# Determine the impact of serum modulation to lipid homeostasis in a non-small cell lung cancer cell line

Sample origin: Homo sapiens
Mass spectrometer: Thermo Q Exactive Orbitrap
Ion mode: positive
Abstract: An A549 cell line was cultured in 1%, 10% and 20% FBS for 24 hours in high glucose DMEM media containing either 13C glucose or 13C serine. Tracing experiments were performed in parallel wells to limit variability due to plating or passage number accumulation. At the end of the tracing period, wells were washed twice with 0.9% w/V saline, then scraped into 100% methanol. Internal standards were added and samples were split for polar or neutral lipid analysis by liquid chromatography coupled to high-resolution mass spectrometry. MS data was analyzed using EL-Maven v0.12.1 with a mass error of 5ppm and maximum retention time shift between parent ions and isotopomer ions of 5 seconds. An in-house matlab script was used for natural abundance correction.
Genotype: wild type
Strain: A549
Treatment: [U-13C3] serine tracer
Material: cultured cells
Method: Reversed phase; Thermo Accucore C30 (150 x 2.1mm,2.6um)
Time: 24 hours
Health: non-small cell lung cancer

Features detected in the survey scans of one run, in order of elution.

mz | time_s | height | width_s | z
443.204 | 142 | 1.5e5 | 34 | -
365.136 | 142 | 1.5e5 | 29 | -
347.226 | 142 | 1.4e5 | 29 | -
467.204 | 142 | 1.3e5 | 30 | -
225.148 | 142 | 1.2e5 | 26 | -
393.225 | 142 | 1.2e5 | 21 | -
391.209 | 142 | 1.1e5 | 21 | -
303.199 | 142 | 1.1e5 | 10 | -
405.224 | 142 | 1.1e5 | 6 | -
530.296 | 142 | 1.0e5 | 21 | -
205.097 | 142 | 9.5e4 | 3 | -
469.220 | 142 | 9.5e4 | 25 | -
334.222 | 142 | 3.6e5 | 36 | -
381.167 | 142 | 2.9e5 | 28 | -
267.159 | 142 | 2.4e5 | 28 | -
439.173 | 142 | 2.3e5 | 31 | -
515.225 | 142 | 1.3e5 | 29 | -
485.272 | 142 | 1.2e5 | 31 | -
250.177 | 142 | 1.2e5 | 27 | -
359.206 | 142 | 1.1e5 | 4 | -
443.168 | 142 | 1.0e5 | 26 | -
342.103 | 142 | 9.9e4 | 26 | -
488.285 | 143 | 2.6e5 | 31 | -
511.230 | 143 | 1.3e5 | 24 | -
451.173 | 143 | 1.2e5 | 18 | -
450.233 | 143 | 1.2e5 | 17 | -
576.337 | 143 | 1.1e5 | 3 | -
399.178 | 143 | 3.4e5 | 28 | -
237.148 | 143 | 1.6e5 | 39 | -
437.193 | 143 | 1.3e5 | 30 | -
313.201 | 143 | 1.3e5 | 32 | -
345.191 | 143 | 1.1e5 | 20 | -
479.261 | 143 | 1.0e5 | 6 | -
360.238 | 144 | 5.5e5 | 38 | 1
304.212 | 144 | 2.9e5 | 36 | -
297.169 | 144 | 2.7e5 | 30 | -
322.186 | 144 | 2.6e5 | 29 | -
411.178 | 144 | 2.4e5 | 30 | -
255.123 | 144 | 2.0e5 | 10 | -
534.327 | 144 | 1.9e5 | 41 | -
497.215 | 144 | 1.9e5 | 32 | -
615.403 | 144 | 1.8e5 | 26 | -
344.243 | 144 | 1.6e5 | 43 | -
408.259 | 144 | 1.6e5 | 39 | -
548.306 | 144 | 1.5e5 | 35 | -
329.136 | 144 | 1.5e5 | 27 | -
260.185 | 144 | 1.4e5 | 31 | -
422.274 | 144 | 1.2e5 | 40 | -
492.316 | 144 | 1.2e5 | 45 | -
384.238 | 144 | 8.2e4 | 23 | -
420.259 | 145 | 5.9e5 | 39 | -
341.136 | 145 | 5.3e5 | 28 | -
390.248 | 145 | 5.1e5 | 39 | -
413.157 | 145 | 4.1e5 | 28 | -
350.217 | 145 | 3.1e5 | 41 | -
367.152 | 145 | 3.1e5 | 27 | -
285.169 | 145 | 2.8e5 | 32 | -
413.121 | 145 | 2.6e5 | 41 | -
444.259 | 145 | 2.5e5 | 30 | -
448.290 | 145 | 2.1e5 | 48 | -
329.195 | 145 | 1.7e5 | 37 | -
325.141 | 145 | 1.7e5 | 30 | -
369.167 | 145 | 1.7e5 | 31 | -
430.280 | 145 | 1.7e5 | 49 | -
265.143 | 145 | 1.5e5 | 17 | -
342.227 | 145 | 1.5e5 | 34 | -
413.193 | 145 | 1.4e5 | 29 | -
337.141 | 145 | 1.4e5 | 24 | -
337.205 | 145 | 1.4e5 | 31 | -
253.180 | 145 | 1.4e5 | 40 | -
249.148 | 145 | 1.3e5 | 35 | -
283.190 | 145 | 1.2e5 | 37 | -
536.306 | 145 | 1.2e5 | 28 | -
271.190 | 145 | 1.2e5 | 33 | -
481.220 | 145 | 1.2e5 | 26 | -
529.241 | 145 | 1.2e5 | 27 | -
518.332 | 145 | 1.2e5 | 41 | -
395.183 | 145 | 1.1e5 | 23 | -
480.280 | 145 | 9.1e4 | 25 | -
470.274 | 145 | 8.8e4 | 6 | -
402.248 | 145 | 5.2e5 | 42 | -
441.188 | 145 | 4.2e5 | 31 | -
269.175 | 145 | 2.0e5 | 39 | -
281.175 | 145 | 1.6e5 | 33 | -
383.183 | 145 | 1.5e5 | 27 | -
444.295 | 145 | 1.3e5 | 49 | -
457.219 | 145 | 1.2e5 | 25 | -
263.164 | 145 | 1.0e5 | 21 | -
322.222 | 145 | 9.9e4 | 25 | -
455.204 | 146 | 2.6e5 | 33 | -
373.162 | 146 | 2.1e5 | 31 | -
455.168 | 146 | 1.4e5 | 34 | -
473.178 | 146 | 1.4e5 | 34 | -
337.199 | 146 | 1.3e5 | 32 | -
439.209 | 146 | 1.2e5 | 28 | -
257.175 | 146 | 1.1e5 | 20 | -
384.150 | 146 | 1.1e5 | 24 | -
385.162 | 147 | 3.8e5 | 29 | -
457.183 | 147 | 3.3e5 | 31 | -
315.120 | 147 | 2.4e5 | 29 | -
